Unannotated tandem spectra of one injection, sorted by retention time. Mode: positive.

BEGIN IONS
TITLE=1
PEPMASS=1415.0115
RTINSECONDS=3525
747.835 15
782.611 8
786.775 26
806.957 7
1048.964 11
1111.148 27
1210.709 21
1333.511 12
1350.560 100
1370.233 16
1397.887 13
END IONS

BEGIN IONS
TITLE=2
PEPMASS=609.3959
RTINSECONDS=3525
282.280 5
310.312 3
384.144 4
439.203 6
440.208 21
441.211 29
495.268 6
496.271 53
497.273 100
552.336 4
553.337 21
END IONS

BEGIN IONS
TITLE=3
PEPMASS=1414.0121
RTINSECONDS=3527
537.313 10
809.856 45
847.682 89
1047.259 22
1055.342 100
1161.499 20
1211.205 46
1311.711 20
1378.484 31
1395.394 71
1397.693 26
END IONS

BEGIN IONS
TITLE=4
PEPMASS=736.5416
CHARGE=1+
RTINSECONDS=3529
125.000 8
184.074 100
185.077 27
186.078 11
294.316 9
295.319 11
END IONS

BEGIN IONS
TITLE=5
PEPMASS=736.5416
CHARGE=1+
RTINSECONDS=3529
184.017 100
185.019 26
186.092 9
294.307 22
295.310 22
663.595 46
END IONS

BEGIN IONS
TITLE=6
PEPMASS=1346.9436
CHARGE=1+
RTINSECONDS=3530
355.384 14
506.214 14
636.808 25
638.552 21
639.865 34
656.832 18
657.819 29
685.513 13
702.577 11
734.722 11
865.749 9
979.753 15
982.133 27
982.975 38
1000.769 15
1144.057 100
1145.047 30
1329.158 16
END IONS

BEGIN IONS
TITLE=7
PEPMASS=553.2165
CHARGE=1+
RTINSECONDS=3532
149.045 8
221.085 9
222.085 6
223.081 9
225.044 6
226.043 4
227.039 4
239.097 3
240.097 3
283.047 4
383.142 6
384.146 13
385.149 11
439.207 7
440.207 43
441.211 54
496.270 49
497.273 100
END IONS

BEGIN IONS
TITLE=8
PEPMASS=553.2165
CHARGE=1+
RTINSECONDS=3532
221.069 7
222.076 6
223.133 6
224.032 4
296.138 5
297.116 4
298.096 4
370.161 5
371.170 6
372.158 11
445.322 4
446.202 8
495.364 13
496.362 100
497.344 61
534.634 5
536.154 60
END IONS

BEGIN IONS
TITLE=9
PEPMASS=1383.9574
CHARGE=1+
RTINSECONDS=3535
500.533 7
565.798 9
630.786 10
790.621 10
809.000 6
832.711 7
842.793 9
923.695 8
1020.943 100
1021.934 82
1063.298 18
1103.063 6
1112.771 11
1168.978 14
1183.100 59
1183.854 32
1187.122 19
1300.984 12
END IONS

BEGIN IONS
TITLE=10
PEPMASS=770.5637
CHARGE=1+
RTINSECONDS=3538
95.086 3
184.074 100
341.306 20
629.552 31
END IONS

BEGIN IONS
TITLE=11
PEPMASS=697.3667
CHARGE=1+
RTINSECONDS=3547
305.322 20
323.341 100
340.037 27
679.219 5
680.345 57
END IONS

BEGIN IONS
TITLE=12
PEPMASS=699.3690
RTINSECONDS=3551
322.343 4
323.377 100
324.390 47
325.371 63
340.173 19
341.078 12
342.052 26
680.512 8
681.785 36
682.449 99
END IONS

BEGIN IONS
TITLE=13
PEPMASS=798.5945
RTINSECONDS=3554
183.987 10
655.713 8
656.725 24
657.634 100
738.601 7
739.555 6
END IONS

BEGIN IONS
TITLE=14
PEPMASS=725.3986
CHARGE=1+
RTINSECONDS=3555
361.423 9
362.433 6
364.277 33
365.330 24
386.332 9
578.677 7
583.616 5
599.711 9
600.624 100
601.640 33
605.744 4
627.632 49
651.659 3
666.617 63
681.616 68
682.603 41
707.683 12
708.577 5
END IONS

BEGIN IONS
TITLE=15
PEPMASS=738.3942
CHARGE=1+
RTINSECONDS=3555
95.086 5
120.967 13
146.982 23
164.008 20
184.074 100
185.077 34
186.078 40
187.081 7
293.285 10
295.319 4
361.274 15
378.278 7
389.250 4
441.235 5
575.550 7
592.537 5
614.522 5
695.503 17
END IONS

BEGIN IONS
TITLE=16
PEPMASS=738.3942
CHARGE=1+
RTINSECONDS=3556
184.079 12
185.099 6
186.036 7
361.317 17
378.321 100
400.450 4
482.505 4
558.811 4
613.672 7
614.752 29
640.631 7
679.637 20
680.614 4
695.608 56
703.780 3
720.857 23
721.723 4
END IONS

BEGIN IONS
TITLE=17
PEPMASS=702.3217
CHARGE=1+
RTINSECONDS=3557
135.117 3
184.074 5
265.257 3
266.284 5
311.258 11
313.275 14
339.290 100
364.262 18
702.322 48
END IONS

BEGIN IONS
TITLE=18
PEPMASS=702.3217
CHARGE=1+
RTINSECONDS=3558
339.353 29
364.314 100
390.390 15
392.362 21
684.654 18
685.751 4
END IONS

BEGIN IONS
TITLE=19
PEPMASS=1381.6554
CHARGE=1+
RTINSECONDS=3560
465.289 8
466.396 12
731.448 10
782.689 14
797.812 9
813.834 10
1010.020 9
1015.143 10
1015.960 100
1017.038 33
1018.010 10
1038.324 10
1137.185 7
1177.082 12
1178.061 89
1178.950 31
1339.738 8
1345.284 10
END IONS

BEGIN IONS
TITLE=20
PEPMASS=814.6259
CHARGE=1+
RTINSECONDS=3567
183.950 100
184.961 22
185.952 7
629.592 15
755.591 6
END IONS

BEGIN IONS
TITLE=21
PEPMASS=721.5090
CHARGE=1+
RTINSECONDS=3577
95.085 4
109.101 3
184.074 82
185.078 15
186.078 6
371.048 100
580.540 14
END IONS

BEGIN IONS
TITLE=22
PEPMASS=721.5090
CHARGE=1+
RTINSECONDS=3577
184.008 17
184.991 3
371.077 100
579.646 5
580.628 65
END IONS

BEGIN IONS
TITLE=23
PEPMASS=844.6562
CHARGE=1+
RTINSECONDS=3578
183.976 22
659.062 5
659.692 100
661.651 3
703.676 12
721.563 4
784.584 11
785.604 26
786.641 21
801.601 8
826.880 6
END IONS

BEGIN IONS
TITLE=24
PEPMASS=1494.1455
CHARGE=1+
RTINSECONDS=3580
605.675 72
606.693 100
607.627 52
732.786 4
733.968 7
734.771 38
746.060 12
746.704 31
747.644 47
748.783 31
760.684 66
761.749 4
774.810 12
775.834 6
776.888 5
917.845 3
1435.350 11
END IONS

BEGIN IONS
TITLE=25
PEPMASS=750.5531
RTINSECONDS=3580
146.983 3
184.074 100
185.078 23
186.078 10
626.522 4
707.501 3
END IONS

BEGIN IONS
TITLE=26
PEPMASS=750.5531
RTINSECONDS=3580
183.982 60
184.960 14
185.953 6
364.262 17
387.289 8
390.269 14
392.266 6
606.662 6
607.612 40
608.620 25
609.617 100
625.635 7
626.573 25
707.518 16
732.470 6
END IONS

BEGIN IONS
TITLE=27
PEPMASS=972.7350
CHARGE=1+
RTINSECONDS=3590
113.874 6
126.896 5
184.073 24
233.971 6
264.269 7
305.257 8
566.942 6
605.527 11
681.284 8
972.721 100
END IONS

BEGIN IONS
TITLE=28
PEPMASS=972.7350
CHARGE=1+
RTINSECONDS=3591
612.760 3
630.729 54
648.695 9
790.729 4
792.793 6
810.829 4
953.952 4
954.855 100
END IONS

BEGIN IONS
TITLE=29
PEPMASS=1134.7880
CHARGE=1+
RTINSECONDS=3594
829.074 1
843.491 1
970.729 1
971.721 12
972.718 7
1134.775 100
END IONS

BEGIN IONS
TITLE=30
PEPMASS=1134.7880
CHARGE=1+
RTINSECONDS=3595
612.644 4
630.720 64
648.799 15
792.766 20
954.851 27
970.896 12
971.825 100
972.816 64
973.962 10
1074.436 6
1116.866 100
END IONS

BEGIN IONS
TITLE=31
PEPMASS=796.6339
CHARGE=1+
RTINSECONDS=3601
184.039 40
613.654 12
655.662 100
737.631 54
END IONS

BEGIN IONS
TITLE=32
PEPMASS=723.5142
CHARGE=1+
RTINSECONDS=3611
95.086 11
97.101 4
109.101 4
125.000 4
135.117 3
146.982 70
184.074 100
185.077 31
186.078 19
577.521 7
598.547 4
599.561 6
646.029 3
END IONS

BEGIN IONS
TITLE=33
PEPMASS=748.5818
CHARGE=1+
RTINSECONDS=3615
183.996 43
605.665 9
606.708 17
607.647 100
END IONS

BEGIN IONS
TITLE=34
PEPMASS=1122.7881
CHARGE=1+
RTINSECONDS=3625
264.294 3
600.718 5
618.679 79
636.762 8
780.855 14
798.590 5
942.861 24
960.332 4
960.941 9
1104.862 100
END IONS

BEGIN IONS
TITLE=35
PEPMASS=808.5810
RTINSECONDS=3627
183.992 10
625.635 20
628.724 8
748.689 23
749.611 100
END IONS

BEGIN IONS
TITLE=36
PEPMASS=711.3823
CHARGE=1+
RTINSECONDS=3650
319.359 27
337.343 100
340.091 26
564.641 10
586.665 8
587.661 5
666.683 3
692.763 4
694.289 57
END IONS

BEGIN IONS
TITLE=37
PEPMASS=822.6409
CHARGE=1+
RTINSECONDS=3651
184.024 100
185.076 6
639.649 24
681.703 86
763.629 99
764.275 4
END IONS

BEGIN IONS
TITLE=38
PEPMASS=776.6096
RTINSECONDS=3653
164.008 6
184.074 100
185.077 24
186.078 8
635.538 5
652.602 4
733.514 15
END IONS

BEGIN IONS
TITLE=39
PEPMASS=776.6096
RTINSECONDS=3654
184.027 100
184.991 28
186.009 10
385.303 28
392.364 78
591.676 38
635.677 8
651.771 12
652.687 23
653.670 4
732.741 3
733.660 39
758.747 10
END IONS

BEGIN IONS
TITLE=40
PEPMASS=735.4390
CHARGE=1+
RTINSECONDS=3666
183.985 87
184.992 20
186.012 4
322.012 24
323.011 7
361.396 14
362.388 36
379.423 42
380.404 100
589.767 4
590.706 4
611.672 8
612.730 5
717.881 5
718.801 13
719.489 36
END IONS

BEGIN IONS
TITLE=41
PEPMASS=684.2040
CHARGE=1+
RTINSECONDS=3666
147.066 9
149.045 58
167.056 10
207.033 9
221.085 56
225.044 52
239.096 21
267.000 13
281.052 25
285.011 45
299.063 22
324.987 11
341.019 97
342.019 14
355.071 39
359.030 100
360.030 14
400.986 22
END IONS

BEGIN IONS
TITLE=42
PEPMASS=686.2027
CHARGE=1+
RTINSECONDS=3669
149.045 64
221.085 66
225.044 48
239.095 26
285.010 28
341.018 81
342.019 47
343.016 84
355.071 64
356.071 35
357.068 79
359.029 92
360.029 52
361.027 100
402.983 20
429.089 27
430.090 23
431.088 56
END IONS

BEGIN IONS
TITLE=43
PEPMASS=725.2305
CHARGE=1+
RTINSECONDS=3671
184.043 8
186.108 7
361.346 17
362.411 13
364.276 56
365.301 27
426.375 8
451.309 8
515.345 8
579.657 11
600.620 74
601.602 81
627.710 47
666.554 100
681.665 30
706.670 20
707.660 29
708.680 14
END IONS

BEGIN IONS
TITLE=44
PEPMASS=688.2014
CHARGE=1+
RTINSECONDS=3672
149.045 79
151.042 37
221.085 48
223.081 38
225.044 46
227.040 39
285.011 30
287.007 42
342.019 37
343.016 91
344.017 35
345.015 38
357.069 32
359.031 36
360.030 42
361.027 100
362.027 42
363.025 37
END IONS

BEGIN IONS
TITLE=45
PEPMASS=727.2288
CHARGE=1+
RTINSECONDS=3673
163.991 4
363.219 5
414.372 14
415.389 6
586.044 4
586.761 7
602.607 18
603.666 4
628.708 5
629.732 5
666.691 5
667.685 32
668.674 19
669.684 7
683.584 100
684.611 35
708.686 6
709.805 18
END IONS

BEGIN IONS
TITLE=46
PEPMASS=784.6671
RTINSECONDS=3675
146.982 13
184.074 100
264.269 7
579.534 6
601.516 11
725.505 7
END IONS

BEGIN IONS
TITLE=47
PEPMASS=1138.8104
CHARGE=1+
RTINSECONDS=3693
632.705 14
633.692 27
634.700 30
651.704 4
652.651 4
796.854 5
958.780 15
975.772 4
976.794 9
1120.832 100
END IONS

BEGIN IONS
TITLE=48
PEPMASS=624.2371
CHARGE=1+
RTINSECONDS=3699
147.066 7
149.045 43
167.056 8
207.033 12
209.012 4
221.085 100
225.044 70
239.096 40
281.052 28
295.104 38
299.063 27
313.115 5
355.071 9
359.030 3
369.123 12
END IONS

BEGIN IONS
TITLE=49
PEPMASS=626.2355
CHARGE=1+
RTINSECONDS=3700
149.045 54
207.033 13
221.085 100
222.086 29
223.082 41
225.044 71
226.044 20
227.040 28
239.096 38
240.096 13
241.092 16
281.052 22
283.049 17
295.104 28
296.105 13
297.101 22
299.062 21
301.060 17
END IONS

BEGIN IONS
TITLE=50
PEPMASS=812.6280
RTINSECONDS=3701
184.008 100
184.982 7
627.671 4
628.636 12
629.700 4
751.749 8
752.644 75
753.631 24
793.729 5
794.756 8
END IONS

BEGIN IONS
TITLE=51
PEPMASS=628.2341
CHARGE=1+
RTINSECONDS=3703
221.069 20
222.053 16
223.066 31
225.038 8
269.241 8
295.089 14
296.102 13
297.105 32
298.094 12
299.130 11
341.347 53
342.371 13
371.169 32
372.166 15
373.143 24
445.202 9
447.192 10
611.092 100
END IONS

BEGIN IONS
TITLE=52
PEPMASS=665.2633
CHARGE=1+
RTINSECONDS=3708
341.297 4
342.335 9
343.300 11
344.360 4
552.426 9
553.412 13
607.645 9
608.510 33
609.461 100
629.619 4
630.617 14
646.803 13
647.710 24
648.635 43
END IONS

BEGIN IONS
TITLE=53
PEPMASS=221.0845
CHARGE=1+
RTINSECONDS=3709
73.033 54
111.066 14
117.088 13
122.936 10
136.022 16
146.951 5
162.068 12
165.054 33
175.135 27
203.244 100
205.145 42
207.119 30
209.108 12
END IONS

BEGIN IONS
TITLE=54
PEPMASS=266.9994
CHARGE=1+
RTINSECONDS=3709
223.979 24
224.979 100
END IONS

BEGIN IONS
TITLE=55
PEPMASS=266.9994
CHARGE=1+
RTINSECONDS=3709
110.990 14
122.979 19
165.043 5
169.106 18
182.984 5
185.118 16
204.873 8
207.146 30
207.911 6
209.141 17
211.189 15
221.190 10
224.110 17
225.225 10
239.166 6
248.268 31
249.206 100
250.216 13
END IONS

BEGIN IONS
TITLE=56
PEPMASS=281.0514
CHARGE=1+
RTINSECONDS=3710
111.109 5
121.120 4
153.103 6
164.171 5
169.189 4
207.143 12
217.272 5
220.237 3
221.138 3
223.162 9
235.217 7
239.194 12
253.238 6
263.058 100
264.104 16
265.135 3
267.159 6
END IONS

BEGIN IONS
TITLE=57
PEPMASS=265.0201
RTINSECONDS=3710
222.977 55
223.978 39
224.979 5
265.020 100
END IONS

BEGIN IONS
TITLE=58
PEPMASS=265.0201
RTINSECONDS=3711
95.067 12
97.122 4
109.071 8
111.010 3
125.109 6
134.113 4
137.104 7
139.105 3
153.103 4
155.108 5
177.197 12
205.103 8
206.185 6
207.233 10
219.202 9
223.180 12
229.168 8
247.198 100
END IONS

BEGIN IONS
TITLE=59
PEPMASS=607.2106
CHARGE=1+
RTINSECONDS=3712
265.255 4
266.239 6
495.257 13
551.367 100
588.654 15
589.599 14
END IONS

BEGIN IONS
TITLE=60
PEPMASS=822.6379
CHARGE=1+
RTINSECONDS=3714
184.028 100
639.694 6
681.716 7
762.756 10
763.687 35
END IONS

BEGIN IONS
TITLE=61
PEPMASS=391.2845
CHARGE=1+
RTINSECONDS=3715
71.053 11
113.028 27
148.956 100
166.965 22
261.181 10
279.098 97
294.305 4
373.274 3
END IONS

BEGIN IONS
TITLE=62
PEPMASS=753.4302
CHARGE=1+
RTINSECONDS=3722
361.254 8
362.328 7
392.274 43
393.392 28
414.316 15
459.296 5
589.654 4
606.646 4
612.627 8
627.646 8
628.580 65
629.602 34
630.704 4
694.659 6
709.579 100
710.579 66
734.621 6
735.638 15
END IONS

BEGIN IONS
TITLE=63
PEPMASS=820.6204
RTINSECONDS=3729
183.978 100
504.427 8
552.508 8
635.720 5
678.716 5
679.657 8
760.639 5
761.620 39
777.629 4
END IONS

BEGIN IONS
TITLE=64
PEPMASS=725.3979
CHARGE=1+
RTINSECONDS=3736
333.393 34
340.022 21
351.383 100
706.271 4
707.496 5
708.424 44
END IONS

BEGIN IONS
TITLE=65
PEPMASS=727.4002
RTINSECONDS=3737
333.392 16
340.146 22
341.070 12
342.030 32
351.357 100
352.389 70
353.399 62
446.443 3
552.791 7
601.779 4
603.641 4
629.656 4
667.457 3
668.677 10
708.414 5
709.018 3
709.857 33
710.485 79
END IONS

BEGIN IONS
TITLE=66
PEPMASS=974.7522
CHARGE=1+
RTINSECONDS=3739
632.728 80
650.727 11
794.884 4
956.851 100
END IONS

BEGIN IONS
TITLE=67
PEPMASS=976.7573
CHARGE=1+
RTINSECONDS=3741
633.060 13
633.787 21
634.769 51
651.652 5
652.774 10
796.801 4
958.795 100
END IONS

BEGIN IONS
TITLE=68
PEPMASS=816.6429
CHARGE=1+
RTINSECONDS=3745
183.992 100
184.973 24
185.972 9
631.690 14
757.559 28
773.558 4
798.814 11
END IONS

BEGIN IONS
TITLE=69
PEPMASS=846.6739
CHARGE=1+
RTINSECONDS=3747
125.000 2
146.982 2
184.074 49
846.680 100
END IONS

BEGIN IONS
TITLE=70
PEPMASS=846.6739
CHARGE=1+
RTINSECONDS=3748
183.968 15
661.660 100
705.615 11
723.537 3
786.680 5
787.634 40
788.678 11
803.544 12
828.773 5
END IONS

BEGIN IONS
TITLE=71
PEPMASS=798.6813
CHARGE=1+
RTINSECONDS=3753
183.984 67
184.967 10
186.087 4
618.646 20
636.700 7
656.963 4
657.688 66
738.659 6
739.578 23
754.619 4
755.662 12
780.722 100
781.656 3
END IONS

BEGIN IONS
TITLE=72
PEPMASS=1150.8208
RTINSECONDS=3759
310.249 18
472.428 13
479.504 15
524.423 15
548.391 100
568.674 15
627.655 22
646.756 51
786.773 48
810.853 46
858.667 24
868.726 18
894.781 16
923.937 30
926.978 24
1091.754 29
1115.188 23
1133.025 59
END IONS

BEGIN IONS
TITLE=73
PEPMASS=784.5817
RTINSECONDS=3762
184.039 9
393.370 4
601.658 17
643.721 5
724.807 12
725.637 100
END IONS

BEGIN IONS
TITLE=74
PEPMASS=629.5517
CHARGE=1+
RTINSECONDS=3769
262.246 36
263.263 16
264.249 9
271.314 10
280.283 6
289.246 9
341.347 23
345.367 28
355.300 5
356.371 5
384.390 6
412.498 6
468.433 9
598.711 6
599.669 6
610.690 64
611.692 100
612.620 10
END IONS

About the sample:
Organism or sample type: Homo sapiens
Acquired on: LTQ Orbitrap Velos
This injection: time: 12 h; material: primary lung fibroblasts; treatment: mock infection (no virus); method: lipidomics LC-MS/MS, positive mode, HSS T3, LTQ Orbitrap Velos
Study: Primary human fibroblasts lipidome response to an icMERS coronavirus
